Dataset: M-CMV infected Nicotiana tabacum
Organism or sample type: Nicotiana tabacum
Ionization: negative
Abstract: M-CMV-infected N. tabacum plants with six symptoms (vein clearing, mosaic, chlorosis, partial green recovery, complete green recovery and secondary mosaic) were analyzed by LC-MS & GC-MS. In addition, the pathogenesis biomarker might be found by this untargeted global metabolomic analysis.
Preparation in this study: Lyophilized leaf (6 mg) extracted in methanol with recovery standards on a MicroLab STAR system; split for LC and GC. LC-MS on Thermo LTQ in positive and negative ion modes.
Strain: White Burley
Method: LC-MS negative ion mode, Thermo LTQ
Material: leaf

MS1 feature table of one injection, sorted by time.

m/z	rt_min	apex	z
467.3	4.79	7.3e2	-
207.0	4.79	1.5e3	-
632.4	4.79	1.2e3	-
709.5	4.79	1.1e3	-
299.2	4.79	8.1e2	-
432.8	4.79	6.7e2	-
423.3	4.80	3.6e3	1
549.0	4.80	1.2e3	-
417.1	4.80	8.7e2	-
670.6	4.80	6.3e2	-
587.3	4.81	9.1e2	-
674.4	4.81	8.4e2	-
663.6	4.81	6.8e2	-
575.3	4.82	2.1e3	1
508.4	4.82	2.0e3	1
324.4	4.82	6.6e2	-
745.4	4.82	6.6e2	-
669.5	4.83	1.7e3	-
394.9	4.83	1.0e3	-
396.2	4.83	9.9e2	-
342.6	4.83	6.7e2	-
819.5	4.84	1.5e3	-
469.3	4.84	9.9e2	-
652.9	4.84	8.2e2	-
319.8	4.84	7.6e2	-
560.6	4.84	6.8e2	-
383.2	4.84	4.3e3	1
227.2	4.84	4.3e3	-
228.2	4.84	1.2e3	-
500.6	4.84	1.1e3	-
539.4	4.84	1.1e3	1
628.7	4.84	9.5e2	-
714.8	4.84	6.8e2	-
566.4	4.84	6.2e2	-
383.4	4.85	2.7e3	1
108.1	4.85	8.7e2	-
251.0	4.86	2.9e3	1
681.2	4.86	2.5e3	-
355.3	4.86	1.8e3	-
499.4	4.86	1.5e3	-
523.3	4.86	1.2e3	-
464.9	4.86	8.4e2	-
524.5	4.86	7.1e2	-
706.5	4.86	6.6e2	-
645.4	4.87	1.6e3	-
356.8	4.87	1.6e3	-
424.7	4.87	9.0e2	-
521.3	4.88	3.2e3	-
489.2	4.88	1.6e3	-
619.4	4.88	1.4e3	1
497.3	4.88	1.2e3	-
490.3	4.88	8.7e2	-
673.0	4.88	7.5e2	-
378.6	4.88	7.3e2	-
705.1	4.88	7.0e2	-
413.3	4.88	1.5e3	1
789.4	4.88	1.5e3	1
376.2	4.88	1.2e3	-
695.3	4.88	9.6e2	-
562.4	4.88	7.6e2	-
589.2	4.88	7.5e2	-
701.6	4.88	6.9e2	-
700.6	4.88	6.5e2	-
259.1	4.88	6.2e2	-
415.3	4.88	6.1e2	-
325.3	4.89	3.4e3	1
335.4	4.89	1.9e3	-
482.4	4.89	1.5e3	-
358.6	4.89	9.2e2	-
604.5	4.89	6.1e2	-
697.1	4.90	2.8e3	1
433.5	4.90	2.4e3	1
719.4	4.90	2.1e3	1
265.1	4.90	1.6e3	-
703.5	4.91	9.1e2	-
876.9	4.92	3.4e3	-
442.0	4.92	2.1e3	1
463.0	4.92	1.3e3	-
495.3	4.92	1.1e3	-
547.3	4.92	9.8e2	-
465.4	4.92	8.9e2	-
629.2	4.92	8.8e2	-
982.8	4.92	8.8e2	-
453.3	4.92	6.7e2	-
289.2	4.92	6.2e2	-
359.4	4.93	2.1e3	1
307.3	4.93	2.0e3	-
666.8	4.93	1.8e3	-
462.4	4.93	1.4e3	1
517.3	4.93	1.4e3	-
494.8	4.93	1.2e3	-
352.5	4.93	1.1e3	-
608.6	4.93	1.1e3	-
758.7	4.93	1.0e3	-
362.4	4.93	9.2e2	-
347.6	4.93	8.9e2	-
794.7	4.93	7.1e2	-
611.3	4.93	7.0e2	-
542.6	4.93	6.0e2	-
801.3	4.93	4.9e3	1
